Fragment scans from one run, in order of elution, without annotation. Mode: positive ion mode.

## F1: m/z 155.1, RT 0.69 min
73.0 89
91.0 70
109.1 8
114.1 100
132.1 25

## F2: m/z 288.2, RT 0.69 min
181.1 5
209.1 19
227.1 100
237.1 6
250.2 7
255.1 24
265.1 11
283.2 25

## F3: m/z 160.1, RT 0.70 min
57.0 23
60.1 8
71.0 6
73.0 19
91.0 15
114.1 47
116.1 25
132.1 100
150.1 21

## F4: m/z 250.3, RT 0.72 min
85.0 11
91.1 7
93.3 7
105.1 28
124.1 12
173.5 31
186.2 10
204.2 15
204.3 38
205.1 7
205.2 8
207.2 6
223.2 9
228.2 12
232.3 100
250.3 33
250.4 8
250.4 6

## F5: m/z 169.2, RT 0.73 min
69.1 6
82.1 6
87.1 17
100.1 38
105.1 33
110.1 5
118.2 58
123.1 7
128.1 100
136.2 62
141.2 5
146.2 89
151.2 10
159.2 4
164.2 20
169.2 7

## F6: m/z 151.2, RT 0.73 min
69.1 15
78.1 4
82.1 20
87.1 38
87.1 12
89.6 5
98.6 6
100.1 76
105.1 66
110.1 22
114.1 4
118.2 11
128.1 100
146.2 7

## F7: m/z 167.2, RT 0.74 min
57.0 11
85.0 100
103.1 25
121.1 12
126.1 5
144.1 6

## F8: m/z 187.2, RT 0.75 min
100.1 18
118.2 53
128.1 27
136.2 9
146.2 100
164.2 7

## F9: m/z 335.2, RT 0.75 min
91.1 100
96.0 5
159.1 12
165.1 5
166.0 5
173.5 13
173.5 14
180.2 5
195.6 5
202.7 5
221.2 14
267.2 9
268.6 4
271.2 8
285.2 7
335.5 13
335.5 12
335.6 8

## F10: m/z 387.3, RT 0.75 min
91.1 100
165.1 6
173.5 9
173.5 6
205.2 55
206.2 7
319.3 31
320.3 10
387.6 21

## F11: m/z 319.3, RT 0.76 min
81.0 5
91.1 100
146.9 4
165.1 9
173.5 8
205.2 26
251.2 12
319.4 9
319.5 9
319.5 14
319.5 32

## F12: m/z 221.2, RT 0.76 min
85.0 4
91.1 100
98.1 7
116.1 19
134.1 24
152.2 7
173.5 6
173.5 5
221.3 8
221.3 9

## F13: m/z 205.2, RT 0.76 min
91.1 100
97.1 5
100.1 5
115.1 4
118.2 19
128.1 13
146.2 50
149.2 15
152.3 4
159.2 6
165.1 5
173.5 9
173.5 9
177.1 7
187.1 5
187.2 12
205.3 6
205.3 10

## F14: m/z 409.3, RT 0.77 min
91.1 100
159.1 25
205.2 26
227.2 19
273.2 36
274.2 5

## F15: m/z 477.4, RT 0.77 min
91.1 100
159.1 44
173.5 7
205.2 25
206.2 4
227.2 51
273.2 69
274.2 15
341.3 7

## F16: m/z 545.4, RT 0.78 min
81.0 10
91.1 91
159.1 49
205.2 32
206.2 6
227.2 84
273.2 100
274.2 19
289.2 6
341.3 17
342.3 4
351.2 5
409.3 8

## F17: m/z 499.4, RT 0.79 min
81.0 65
83.0 20
91.1 79
159.1 52
165.1 5
173.5 26
197.1 10
199.1 7
207.1 6
217.1 18
227.2 100
255.1 7
257.1 6
263.2 4
363.3 5

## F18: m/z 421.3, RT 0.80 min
81.0 100
83.0 35
91.1 19
125.0 6
139.0 4
141.0 5
159.1 5
165.1 7
173.5 17
197.1 9
199.1 9
201.1 4
217.1 11
227.2 6
421.5 51
421.6 4

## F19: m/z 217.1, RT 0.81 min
55.1 4
81.0 85
82.1 7
83.1 4
91.1 15
93.0 5
111.2 8
134.1 4
135.0 8
135.0 4
152.1 17
153.1 4
155.2 10
173.3 11
173.5 7
176.1 4
194.1 11
217.3 100

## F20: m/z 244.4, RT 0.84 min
74.1 4
85.0 10
93.2 8
107.2 3
121.0 10
134.1 3
144.1 4
162.2 8
173.5 4
173.5 3
180.3 21
182.3 9
198.2 4
198.2 6
198.3 7
208.3 4
226.3 53
244.4 100

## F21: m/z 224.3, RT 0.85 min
57.0 6
58.1 4
73.0 11
79.1 6
91.0 6
93.2 19
114.1 100
121.2 8
132.1 50
142.1 35
155.1 9
156.1 10
160.1 57
165.2 15
178.1 6
183.2 7
201.2 6
224.4 35

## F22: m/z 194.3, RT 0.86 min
58.1 25
107.2 13
112.1 6
135.2 100
194.3 96

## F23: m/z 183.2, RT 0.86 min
57.0 16
73.0 11
91.0 7
98.1 6
114.1 100
119.1 12
123.2 4
132.1 18
142.1 18
160.1 7

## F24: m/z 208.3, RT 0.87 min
57.0 8
73.0 6
87.0 5
98.1 10
100.1 11
114.1 100
115.1 9
118.2 30
128.1 55
128.1 21
129.1 12
132.1 20
146.1 16
146.2 64
151.2 19
164.1 6
173.5 6
192.3 11

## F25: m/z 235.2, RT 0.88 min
57.1 5
93.2 5
105.2 6
114.1 9
132.1 15
155.1 7
170.1 6
171.1 16
171.1 6
173.5 12
189.1 62
194.1 7
194.1 55
212.1 14
212.2 100
235.2 12
235.4 13
235.4 16

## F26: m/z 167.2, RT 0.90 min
57.0 9
57.1 5
85.0 100
103.1 25
107.2 4
121.1 11
126.1 5
144.1 5

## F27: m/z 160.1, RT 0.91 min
57.0 26
60.1 7
73.0 23
91.0 15
114.1 43
116.1 28
132.1 100
134.1 6
150.1 20
160.2 9

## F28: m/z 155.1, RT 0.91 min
73.0 100
73.1 7
91.0 85
109.1 17
114.1 98
114.2 6
132.1 57
150.1 5
155.1 9
155.3 16

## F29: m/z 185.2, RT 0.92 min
85.0 100
103.1 24
117.1 5
118.1 8
121.1 7
126.1 8
144.1 15
162.2 5

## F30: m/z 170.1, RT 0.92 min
56.0 31
93.1 6
97.1 5
115.1 100
129.1 41
138.1 11
147.1 25
170.3 21
170.3 4

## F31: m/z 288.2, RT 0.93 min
173.5 12
181.1 10
191.1 12
209.1 100
219.1 4
227.1 36
229.2 9
237.1 34
247.1 13
247.2 5
255.1 7
265.1 45
283.2 7

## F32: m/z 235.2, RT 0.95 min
73.0 6
114.1 33
132.1 6
171.1 35
173.5 5
189.1 34
194.1 100
212.2 28

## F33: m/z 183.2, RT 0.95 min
57.0 15
73.0 23
91.0 11
114.1 100
119.1 14
132.1 56
142.1 12
142.1 4
155.1 8
160.1 19

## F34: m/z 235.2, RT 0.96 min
114.1 26
132.1 13
171.1 10
173.5 7
189.1 54
194.1 41
212.2 100
235.2 9

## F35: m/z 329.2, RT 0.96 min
99.1 8
191.1 14
209.1 59
219.1 4
227.1 24
237.1 32
247.1 24
255.1 8
265.1 100
266.1 7
283.2 14

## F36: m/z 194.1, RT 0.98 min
71.0 45
71.0 11
89.0 27
89.1 6
107.1 4
112.1 100
112.1 15
130.1 64
130.1 8
149.2 6
153.1 6
171.1 5
173.5 6
173.5 6
189.1 27
194.1 5
194.3 10

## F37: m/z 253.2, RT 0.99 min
95.2 7
114.1 9
126.1 10
132.1 55
150.1 40
171.1 9
173.2 8
173.5 5
173.5 9
185.1 12
189.1 40
194.1 26
212.2 100
230.2 23
230.2 98
235.2 6
253.2 7
253.2 7

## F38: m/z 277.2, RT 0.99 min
112.0 16
114.1 20
146.0 25
164.0 89
171.1 12
173.5 21
174.0 61
182.1 10
189.1 9
192.1 93
194.1 40
195.1 19
212.2 11
224.1 13
236.1 54
254.1 100
259.1 9
277.2 22

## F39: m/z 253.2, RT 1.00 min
81.2 6
95.2 8
114.1 9
126.1 16
132.1 63
150.1 35
171.1 10
173.2 10
173.5 6
173.5 11
185.1 11
189.1 35
194.1 27
212.2 100
230.2 17
230.2 93
253.2 5
253.2 6

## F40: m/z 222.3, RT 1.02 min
58.1 50
71.0 6
89.0 6
91.1 34
112.1 79
113.1 13
118.2 12
119.2 50
130.1 35
135.2 31
140.1 32
141.1 6
158.1 50
163.2 16
173.5 9
178.3 40
208.2 9
222.3 100

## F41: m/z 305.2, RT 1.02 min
146.0 9
164.0 35
173.5 17
174.0 38
192.1 41
208.1 7
209.1 24
227.1 7
236.1 53
237.1 9
241.1 7
250.1 7
254.1 100
264.1 14
265.1 22
273.5 7
277.2 19
282.2 9

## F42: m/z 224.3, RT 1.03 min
57.0 7
58.1 7
73.0 11
79.1 10
91.0 6
91.1 6
93.2 35
114.1 100
121.2 13
132.1 48
142.1 38
155.1 6
156.1 5
160.1 53
165.2 21
183.2 5
224.4 53

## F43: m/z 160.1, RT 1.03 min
57.0 28
60.1 8
73.0 21
91.0 17
114.1 60
116.1 22
132.1 100
142.1 5
150.1 17

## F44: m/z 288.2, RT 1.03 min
173.5 4
181.1 4
209.1 17
227.1 100
237.1 7
250.2 5
255.1 25
265.1 12
283.2 30

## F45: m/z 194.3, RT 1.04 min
58.1 23
71.0 9
89.0 6
107.2 14
112.1 26
130.1 7
135.2 100
171.1 4
194.3 97

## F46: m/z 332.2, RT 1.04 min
149.2 69
171.1 10
173.5 17
189.1 64
194.1 14
207.1 18
212.2 23
219.1 12
227.1 19
251.1 12
254.1 13
255.1 34
268.2 20
269.2 100
287.2 21
287.2 13
291.2 12
309.2 36

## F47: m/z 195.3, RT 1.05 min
72.0 12
73.0 32
89.1 26
91.0 23
110.1 8
113.1 15
114.1 100
131.1 6
132.1 19
133.2 7
135.2 7
136.2 15
138.2 24
195.3 36
195.3 23

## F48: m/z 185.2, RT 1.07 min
85.0 100
103.1 23
117.1 8
118.1 12
121.1 6
121.1 9
126.1 8
144.1 12
162.2 5

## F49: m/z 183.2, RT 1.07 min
57.0 15
73.0 23
91.0 12
114.1 100
119.1 10
132.1 53
142.1 11
155.1 7
160.1 18

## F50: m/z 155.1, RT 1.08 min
73.0 86
91.0 64
109.1 7
114.1 100
132.1 23
155.3 5

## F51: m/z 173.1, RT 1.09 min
56.0 7
71.0 4
73.0 16
91.0 11
91.0 11
92.0 3
97.1 2
109.2 3
114.1 32
115.1 10
132.1 8
132.1 45
150.1 8
150.1 8
155.1 7
173.2 5
173.2 100
173.5 3

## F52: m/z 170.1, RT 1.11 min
56.0 30
97.1 5
115.1 100
129.1 43
138.1 9
147.1 27
170.3 15

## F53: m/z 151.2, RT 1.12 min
87.1 11
89.1 100
96.1 8
98.6 11
114.1 7
123.2 5
132.1 7
151.2 6

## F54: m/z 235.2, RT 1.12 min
114.1 23
171.1 37
189.1 33
194.1 100
207.2 5
212.2 25

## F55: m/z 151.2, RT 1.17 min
67.1 6
78.1 12
87.1 36
89.1 100
89.6 8
95.2 6
98.6 22
100.1 9
105.1 7
105.2 5
114.1 18
123.2 10
128.1 8
132.1 6
151.2 5
151.2 5
151.3 6

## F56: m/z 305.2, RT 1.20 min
107.2 5
164.0 22
173.5 12
174.0 13
182.1 13
192.1 38
210.1 7
214.1 5
215.1 5
227.1 7
254.1 100
259.1 7
277.2 20
282.2 12
283.2 5
305.5 8
305.5 5
305.5 6

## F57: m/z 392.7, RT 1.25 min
63.6 6
66.5 6
71.2 16
78.7 6
90.6 6
90.8 6
109.1 6
125.4 6
142.0 6
147.1 6
149.2 100
150.2 52
167.2 13
173.5 38
208.6 6
209.0 7
211.8 6
363.5 6

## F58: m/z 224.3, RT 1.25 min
57.0 8
73.0 11
79.1 5
91.0 6
93.2 14
114.1 100
121.2 4
132.1 52
142.1 37
155.1 7
156.1 5
160.1 56
165.2 10
183.2 7
224.4 24

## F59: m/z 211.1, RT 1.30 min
56.0 15
81.2 7
95.2 5
97.1 9
107.2 6
109.2 5
115.1 100
126.1 14
126.2 6
129.1 68
133.2 5
138.1 11
147.1 47
147.2 10
170.1 5
173.5 11
206.1 6
211.3 6

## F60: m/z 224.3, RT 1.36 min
57.0 7
58.1 4
73.0 11
79.1 5
91.0 5
93.2 18
114.1 100
121.2 7
132.1 48
142.1 36
155.1 6
156.1 5
160.1 54
165.2 11
183.2 7
224.4 29

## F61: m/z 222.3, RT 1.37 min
58.1 40
71.0 7
91.1 28
112.1 100
113.1 14
118.2 12
119.2 42
130.1 53
135.2 27
140.1 27
153.1 7
158.1 51
159.1 7
163.2 20
173.5 17
178.3 29
222.3 77
222.4 8

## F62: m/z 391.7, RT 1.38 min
71.2 13
72.2 5
75.7 5
79.5 5
85.7 5
94.4 5
97.2 5
119.9 6
123.1 5
149.2 100
150.2 51
167.2 8
168.2 9
173.5 23
175.8 6
180.0 6
188.6 6
341.3 5

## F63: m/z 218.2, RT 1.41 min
56.0 23
91.0 6
97.1 6
105.1 6
115.1 98
129.1 4
133.1 16
136.1 10
138.1 8
151.2 4
154.1 7
167.2 6
177.1 100
195.2 71
218.2 10

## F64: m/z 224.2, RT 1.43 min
57.0 9
73.0 6
79.1 6
91.0 4
93.2 20
98.1 10
114.1 100
121.2 8
132.1 16
142.1 55
160.1 21
165.2 13
224.3 32

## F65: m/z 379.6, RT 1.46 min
71.2 8
105.1 5
173.5 12
204.3 6
232.3 79
233.3 14
250.3 100
251.3 12

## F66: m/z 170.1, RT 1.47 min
56.0 26
97.1 4
115.1 100
129.1 36
138.1 9
147.1 24
170.3 13

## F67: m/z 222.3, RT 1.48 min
58.1 41
59.1 6
91.1 26
96.1 10
112.1 100
113.1 10
119.2 40
130.1 17
135.2 31
140.1 61
141.1 9
158.1 24
159.1 7
163.2 16
173.5 10
178.3 36
222.3 81
222.4 8

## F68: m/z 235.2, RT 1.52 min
114.1 14
132.1 7
171.1 11
173.5 5
189.1 70
194.1 43
212.2 100
235.2 10

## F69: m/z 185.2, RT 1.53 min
85.0 100
103.1 23
117.1 5
118.1 7
121.1 9
126.1 10
144.1 11

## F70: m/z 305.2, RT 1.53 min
110.5 5
126.6 5
149.7 5
164.0 26
173.5 22
174.0 13
182.1 11
186.0 5
192.1 31
195.3 5
216.1 5
254.1 100
264.5 6
277.2 18
282.2 10
282.2 6
283.2 6
305.5 7

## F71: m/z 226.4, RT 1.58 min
85.0 100
89.1 14
103.1 19
116.1 7
117.1 11
118.1 29
121.1 7
133.2 7
134.1 10
144.1 32
162.1 11
162.2 61
180.2 19
185.2 6
195.3 19

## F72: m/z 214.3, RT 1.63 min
74.1 7
80.1 14
91.0 12
95.2 11
122.2 27
126.2 10
132.1 17
132.1 75
150.1 48
150.1 53
150.2 9
155.1 11
168.3 37
173.1 6
173.1 7
173.2 100
214.3 40
214.5 19

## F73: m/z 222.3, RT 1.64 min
58.1 46
59.1 8
71.0 12
91.1 28
112.1 87
113.1 10
118.2 10
119.2 47
130.1 36
135.2 33
140.1 27
158.1 42
159.1 14
163.2 17
173.5 10
178.3 31
222.3 100
222.4 9

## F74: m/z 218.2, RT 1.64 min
56.0 13
97.1 16
105.1 6
115.1 55
133.1 10
136.1 8
177.1 100
195.2 10
218.3 22

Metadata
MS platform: Orbitrap ID-X
Method: Orbitrap ID-X, positive mode, MS2
Run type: blank
Data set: DOM Interlab-LCMS 2021 - lab13
MassIVE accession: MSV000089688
